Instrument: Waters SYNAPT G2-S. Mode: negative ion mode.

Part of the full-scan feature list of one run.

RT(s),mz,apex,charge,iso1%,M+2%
48,332.953,3.4e2,-,-,-
48,192.981,3.4e2,-,-,-
49,489.074,1.5e3,-,-,-
49,346.071,9.7e2,-,-,-
49,246.062,3.7e2,-,-,-
50,127.040,3.6e3,-,-,-
50,103.040,2.5e3,-,-,-
50,271.057,2.3e3,-,-,-
50,348.088,1.5e3,-,-,-
50,505.049,1.4e3,-,-,-
50,359.158,8.8e2,-,-,-
50,314.099,7.3e2,-,-,-
50,182.996,6.6e2,-,-,-
50,260.971,3.1e2,-,-,-
51,156.030,2.8e3,-,-,-
51,224.023,2.5e3,-,-,-
51,190.072,2.5e3,-,-,-
51,347.041,2.2e3,-,-,-
51,195.051,2.2e3,-,-,-
51,160.061,1.9e3,-,-,-
51,290.088,1.9e3,-,-,-
51,145.025,1.6e3,-,-,-
51,267.110,1.5e3,-,-,-
51,200.056,1.1e3,-,-,-
51,112.040,1.1e3,-,-,-
51,206.972,9.2e2,-,-,-
51,110.024,7.4e2,-,-,-
51,278.088,7.3e2,-,-,-
51,216.051,6.7e2,-,-,-
51,124.991,5.2e2,-,-,-
51,286.057,4.9e2,-,-,-
51,446.032,4.8e2,-,-,-
51,531.207,4.1e2,-,-,-
52,145.014,3.4e3,-,-,-
52,256.094,2.1e3,-,-,-
52,173.056,2.0e3,-,-,-
52,187.072,2.0e3,-,-,-
52,690.213,1.8e3,-,-,-
52,244.976,1.5e3,-,-,-
52,165.019,1.3e3,-,-,-
52,236.970,7.9e2,-,-,-
52,207.014,7.0e2,-,-,-
52,203.067,5.9e2,-,-,-
52,253.046,4.9e2,-,-,-
52,142.050,4.6e2,-,-,-
52,307.066,4.5e2,-,-,-
52,321.083,4.3e2,-,-,-
53,204.051,4.7e3,-,-,-
53,346.057,3.9e3,-,-,-
53,362.052,3.6e3,-,-,-
53,124.040,3.6e3,-,-,-
53,111.020,3.0e3,-,-,-
53,211.001,3.0e3,-,-,-
53,189.981,2.5e3,-,-,-
53,389.110,2.2e3,-,-,-
53,206.012,1.9e3,-,-,-
53,174.041,1.9e3,-,-,-
53,131.034,1.7e3,-,-,-
53,130.051,1.7e3,-,-,-
53,236.024,1.6e3,-,-,-
53,141.019,1.5e3,-,-,-
53,300.072,1.2e3,-,-,-
53,313.114,1.0e3,-,-,-
53,220.029,7.7e2,-,-,-
53,328.076,7.6e2,-,-,-
53,184.986,6.6e2,-,-,-
53,497.114,5.6e2,-,-,-
53,181.015,4.9e2,-,-,-
53,248.022,4.2e2,-,-,-
53,305.084,3.3e2,-,-,-
53,114.056,3.0e2,-,-,-
54,287.041,5.2e3,1,16,-
54,247.003,3.5e3,-,-,-
54,329.088,3.1e3,-,-,-
54,113.024,1.9e3,-,-,-
54,268.049,1.7e3,-,-,-
54,206.049,1.5e3,-,-,-
54,218.013,1.5e3,-,-,-
54,610.060,1.4e3,-,-,-
54,367.034,1.3e3,-,-,-
54,373.039,1.3e3,-,-,-
54,279.018,6.7e2,-,-,-
55,205.035,4.7e3,-,-,-
55,133.050,1.4e3,-,-,-
55,227.023,1.1e3,-,-,-
55,442.049,7.1e2,-,-,-
57,347.026,2.9e3,-,-,-
57,369.007,2.2e3,-,-,-
57,384.982,1.2e3,-,-,-
57,365.037,1.2e3,-,-,-
57,325.018,9.3e2,-,-,-
57,497.105,4.8e2,-,-,-
57,266.071,4.5e2,-,-,-
58,210.044,4.4e3,-,-,-
58,387.019,3.6e3,-,-,-
58,405.029,2.7e3,-,-,-
58,402.992,1.4e3,-,-,-
58,343.028,1.4e3,-,-,-
58,421.003,1.2e3,-,-,-
58,360.026,1.0e3,-,-,-
